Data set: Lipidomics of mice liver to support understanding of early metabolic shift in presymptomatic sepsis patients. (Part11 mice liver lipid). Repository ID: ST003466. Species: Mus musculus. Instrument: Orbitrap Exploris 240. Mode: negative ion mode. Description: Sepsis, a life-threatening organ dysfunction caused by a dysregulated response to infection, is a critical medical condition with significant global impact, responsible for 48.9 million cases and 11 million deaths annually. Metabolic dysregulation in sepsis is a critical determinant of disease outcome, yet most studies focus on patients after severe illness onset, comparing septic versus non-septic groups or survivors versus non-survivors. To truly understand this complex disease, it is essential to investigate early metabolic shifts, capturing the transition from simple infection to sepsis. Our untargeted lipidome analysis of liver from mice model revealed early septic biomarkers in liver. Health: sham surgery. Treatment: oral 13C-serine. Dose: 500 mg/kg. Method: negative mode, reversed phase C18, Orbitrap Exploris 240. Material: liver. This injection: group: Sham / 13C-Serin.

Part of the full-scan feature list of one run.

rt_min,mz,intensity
2.91,241.057,5.2e5
2.91,203.074,5.0e5
2.91,794.030,4.5e5
2.91,741.135,4.4e5
2.91,680.158,3.8e5
2.91,689.137,3.8e5
2.91,804.058,3.5e5
2.91,749.044,3.3e5
2.91,317.072,3.3e5
2.91,692.077,2.7e5
2.91,709.078,2.5e5
2.91,739.173,2.3e5
2.91,743.132,2.1e5
2.91,783.037,2.1e5
2.91,881.083,2.0e5
2.91,456.862,1.9e5
2.91,378.857,1.6e5
2.93,769.128,6.3e5
2.93,793.110,5.9e5
2.93,224.028,4.5e5
2.93,690.139,2.8e5
2.93,699.049,2.4e5
2.93,672.149,2.3e5
2.93,732.023,2.2e5
2.93,769.039,1.6e5
2.93,798.025,1.5e5
2.94,635.150,4.7e5
2.94,745.117,2.3e5
2.94,691.137,2.1e5
2.94,461.116,1.7e5
2.95,740.012,3.5e5
2.95,698.128,3.3e5
2.95,795.032,2.9e5
2.95,770.996,2.9e5
2.95,731.118,2.6e5
2.95,742.135,2.5e5
2.96,771.992,5.0e5
2.96,759.022,3.6e5
2.96,794.110,3.5e5
2.96,797.028,1.6e5
2.97,767.153,9.0e4
2.98,991.419,2.0e5
2.99,935.356,2.3e5
2.99,711.071,2.3e5
3.00,473.270,5.3e5
3.00,445.275,2.1e5
3.00,518.143,1.6e5
3.00,746.116,1.4e5
3.00,502.223,1.3e5
3.01,482.166,5.5e5
3.01,492.194,1.9e5
3.01,631.078,1.7e5
3.01,320.886,1.1e5
3.01,651.125,1.0e5
3.02,355.158,5.4e5
3.02,384.161,4.7e5
3.02,374.132,3.0e5
3.02,417.207,1.8e5
3.02,594.395,1.6e5
3.02,373.045,1.3e5
3.02,505.052,1.3e5
3.02,255.233,1.2e5
3.02,426.103,1.1e5
3.04,416.074,4.4e5
3.04,467.190,3.5e5
3.04,641.107,2.0e5
3.04,476.086,1.1e5
3.04,420.068,1.0e5
3.04,397.138,9.4e4
3.06,205.840,1.3e5
3.08,341.049,2.5e5
3.08,204.974,1.1e5
3.09,299.002,3.1e5
3.09,219.845,3.0e5
3.09,651.102,2.0e5
3.09,221.842,2.0e5
3.09,228.960,1.4e5
3.09,207.837,1.1e5
3.09,255.822,1.0e5
3.09,252.997,9.4e4
3.09,271.007,9.0e4
3.09,254.957,8.9e4
3.09,257.819,8.7e4
3.10,346.018,1.7e5
3.10,215.868,9.2e4
3.10,502.137,9.1e4
3.11,595.101,6.8e5
3.11,520.139,5.3e5
3.11,519.146,1.7e5
3.12,223.028,6.8e5
3.12,445.275,5.7e5
3.12,239.060,5.3e5
3.12,745.119,4.9e5
3.12,492.195,4.2e5
3.12,297.047,3.2e5
3.12,655.068,2.7e5
3.12,494.190,1.0e5
3.12,487.322,1.0e5
3.12,240.059,8.7e4
3.13,570.211,2.1e5
3.13,632.181,1.9e5
3.13,657.158,1.9e5
3.13,859.459,1.8e5
3.13,772.453,1.6e5
3.13,671.215,1.5e5
3.13,315.075,1.4e5
3.13,343.994,1.4e5
3.13,235.926,1.2e5
3.13,505.051,1.1e5
3.13,491.359,1.0e5
3.13,739.109,9.5e4
3.13,514.832,9.2e4
3.13,507.121,8.9e4
3.15,311.169,6.4e5
3.15,381.174,5.4e5
3.15,808.572,4.6e5
3.15,541.257,4.2e5
3.15,523.252,4.2e5
3.15,339.199,3.9e5
3.15,297.153,3.4e5
3.15,248.900,3.0e5
3.15,277.184,2.6e5
3.15,281.248,2.5e5
3.15,791.583,2.4e5
3.15,291.200,2.2e5
3.15,265.148,2.0e5
3.15,739.567,1.9e5
3.15,700.168,1.7e5
3.15,677.138,1.6e5
3.15,609.152,1.5e5
3.15,309.174,1.5e5
3.15,457.297,1.5e5
3.15,403.306,1.4e5
3.15,305.216,1.4e5
3.15,807.576,1.3e5
3.15,316.887,1.3e5
3.15,310.870,1.3e5
3.15,417.112,1.3e5
3.15,843.488,1.3e5
3.15,446.846,1.3e5
3.15,293.179,1.2e5
3.15,415.115,1.1e5
3.15,1005.499,1.1e5
3.15,541.166,1.1e5
3.15,709.520,1.0e5
3.15,384.875,9.8e4
3.15,353.200,9.5e4
3.15,519.186,9.1e4
3.15,308.907,8.8e4
3.16,502.223,4.9e5
3.16,603.228,2.6e5
3.16,299.026,1.8e5
3.16,377.273,1.6e5
3.16,857.462,1.5e5
3.16,446.278,1.2e5
3.16,248.960,1.1e5
3.16,759.539,1.1e5
3.16,226.966,1.0e5
3.17,671.098,4.8e5
3.17,672.099,3.5e5
3.17,371.066,1.8e5
3.17,493.206,1.6e5
3.17,461.116,1.3e5
3.17,443.223,1.2e5
3.17,255.233,1.1e5
3.17,305.917,1.0e5
3.18,373.045,5.1e5
3.18,645.101,1.5e5
3.18,505.172,1.2e5
3.18,410.177,1.2e5
3.18,597.078,1.0e5
3.18,480.170,8.7e4
3.19,518.142,5.4e5
3.19,709.095,1.8e5
3.19,631.078,1.4e5
3.19,517.277,1.4e5
3.19,545.272,1.1e5
3.19,541.147,9.9e4
3.19,633.075,9.2e4
3.20,757.075,3.1e5
3.22,637.142,1.2e5
3.23,700.020,4.5e5
3.23,676.029,2.4e5
3.23,684.060,2.0e5
3.23,249.978,1.4e5
3.23,697.110,9.8e4
3.24,674.128,3.3e5
3.24,657.137,2.2e5
3.24,567.088,2.1e5
3.24,699.107,1.5e5
3.24,463.095,1.3e5
3.24,430.859,1.1e5
3.24,227.496,1.1e5
3.24,306.937,1.0e5
3.24,390.873,9.3e4
3.24,524.850,8.7e4
3.25,607.137,6.4e5
3.25,623.109,6.0e5
3.25,598.130,5.8e5
3.25,203.087,5.7e5
3.25,449.079,5.2e5
3.25,683.007,4.7e5
3.25,693.035,3.9e5
3.25,719.091,3.8e5
3.25,203.074,3.0e5
3.25,664.082,2.8e5
3.25,668.032,2.5e5
3.25,861.338,2.1e5
3.25,201.071,1.9e5
3.25,619.058,1.8e5
3.25,632.816,1.4e5
3.25,627.103,1.4e5
3.25,743.133,1.3e5
3.25,658.004,1.3e5
3.25,227.493,1.2e5
3.25,748.045,9.8e4
3.27,701.084,4.7e5
3.27,720.010,2.6e5
3.27,491.090,2.5e5
3.27,625.031,2.5e5
3.27,618.057,2.2e5
3.27,695.111,1.9e5
3.27,667.115,1.5e5
3.27,606.140,1.4e5
3.27,730.038,1.2e5
3.27,300.902,9.8e4
3.28,736.518,3.9e5
3.28,829.133,1.4e5
3.29,744.047,1.6e5
3.29,746.046,1.3e5
3.29,737.016,1.2e5
3.29,735.019,1.1e5
3.29,738.013,9.2e4
3.29,232.915,9.2e4
3.29,711.070,9.2e4
3.29,645.130,9.1e4
3.30,728.121,2.1e5
3.30,595.101,1.3e5
3.31,493.242,6.4e5
3.31,221.025,4.4e5
3.31,223.028,4.3e5
3.31,346.018,1.7e5
3.31,252.997,1.5e5
3.31,297.047,1.5e5
3.31,745.117,1.3e5
3.31,255.822,1.2e5
3.31,502.138,1.0e5
3.32,299.002,3.4e5
3.32,731.065,1.6e5
3.32,228.960,1.6e5
3.32,254.957,1.3e5
3.32,271.007,1.2e5
3.33,219.845,4.1e5
3.33,641.107,3.3e5
3.33,221.842,2.6e5
3.33,717.104,2.0e5
3.33,205.840,1.6e5
3.33,671.098,1.6e5
3.33,215.868,1.2e5
3.33,257.819,1.2e5
3.34,785.091,9.0e4
3.35,681.078,2.0e5
3.35,787.065,9.6e4
3.42,621.111,5.5e5
3.42,630.007,9.8e4
3.43,645.130,1.2e5
3.44,744.048,2.7e5
3.44,657.137,2.5e5
3.44,734.019,2.0e5
3.44,735.019,1.7e5
3.44,297.047,1.1e5
3.44,754.075,9.6e4
3.44,938.336,9.5e4
3.45,202.079,6.7e5
3.45,735.995,6.6e5
3.45,674.128,5.2e5
3.45,567.088,3.5e5
3.45,341.049,3.2e5
3.45,739.992,3.1e5
3.45,756.053,2.9e5
3.45,203.087,1.9e5
3.45,795.087,1.5e5
3.45,699.105,1.4e5
3.45,595.100,1.4e5
3.45,759.004,1.3e5
3.45,740.078,1.1e5
3.45,593.120,9.6e4
3.45,589.070,9.2e4
3.47,711.069,2.3e5
3.47,641.106,1.1e5
3.48,204.974,1.5e5
3.50,207.837,1.7e5
3.51,785.090,1.4e5
3.52,741.063,2.4e5
3.52,707.076,1.2e5
3.52,671.098,1.2e5
3.52,709.073,1.0e5
3.52,708.076,9.0e4
3.56,681.078,6.3e5
3.56,689.974,9.8e4
3.61,621.111,4.4e5
3.62,630.007,8.8e4
3.72,846.011,4.4e5
3.72,844.013,4.1e5
3.72,831.044,3.9e5
3.72,868.049,3.2e5
3.72,878.077,2.6e5
3.73,1420.263,6.5e5
3.73,201.071,4.7e5
3.73,867.128,4.6e5
3.73,765.154,3.1e5
3.73,869.128,3.0e5
3.73,445.085,3.0e5
3.73,815.153,2.9e5
3.73,790.175,2.0e5
3.73,841.172,2.0e5
3.73,842.172,1.9e5
3.73,841.067,1.7e5
3.73,321.904,1.6e5
3.74,203.074,6.2e5
3.74,773.143,6.1e5
3.74,771.146,5.3e5
3.74,709.170,3.7e5
3.74,507.121,3.3e5
3.74,446.906,2.4e5
3.74,775.142,2.2e5
3.74,827.062,1.6e5
3.74,842.065,1.5e5
3.75,1456.240,6.3e5
3.75,812.109,5.4e5
3.75,763.156,4.0e5
3.75,754.178,3.9e5
3.75,764.156,3.8e5
3.75,783.097,3.8e5
3.75,798.166,2.9e5
3.75,730.222,2.9e5
3.75,227.494,2.7e5
3.75,638.833,2.7e5
3.75,843.061,2.3e5
3.75,797.165,1.9e5
3.75,832.093,1.7e5
3.76,357.013,5.3e5
3.76,844.148,3.1e5
3.76,565.109,2.7e5
3.76,766.154,2.0e5
3.77,646.130,3.7e5
3.77,848.008,3.2e5
3.77,814.031,3.1e5
3.77,774.144,2.8e5
3.77,868.130,2.7e5
3.77,443.247,1.8e5
3.77,824.061,1.5e5
3.77,755.076,1.4e5
3.78,645.130,5.2e5
3.78,647.128,3.9e5
3.78,843.147,3.5e5
3.78,669.120,3.4e5
3.78,670.120,2.4e5
3.78,806.043,1.3e5
3.78,322.887,9.4e4
3.79,744.047,4.2e5
3.79,735.018,1.8e5
3.79,736.016,1.7e5
3.81,734.018,1.8e5
3.82,559.216,2.5e5
3.87,774.039,2.4e5
3.87,784.069,1.5e5
3.88,595.101,4.6e5
3.88,721.130,1.5e5
3.89,785.090,1.7e5
3.90,341.049,2.9e5
3.90,207.976,9.9e4
3.91,346.018,1.5e5
3.91,228.960,1.2e5
3.93,299.002,3.1e5
3.93,841.502,1.4e5
3.93,494.245,1.2e5
3.93,252.997,1.1e5
3.93,254.957,8.9e4
3.94,715.125,4.0e5
3.95,831.094,2.5e5
4.01,444.106,3.3e5
4.01,495.221,2.0e5
4.01,383.189,1.9e5
4.01,402.163,1.5e5
4.01,519.103,1.2e5
4.01,445.239,1.1e5
4.01,671.098,9.4e4
4.01,448.099,9.0e4
4.03,803.102,3.4e5
4.03,731.066,3.4e5
4.03,641.107,2.3e5
4.03,749.148,2.2e5
4.03,412.192,2.2e5
4.03,505.052,1.8e5
4.03,744.135,1.2e5
4.03,685.151,1.1e5
4.04,748.147,2.9e5
4.04,784.069,1.8e5
4.05,774.039,2.3e5
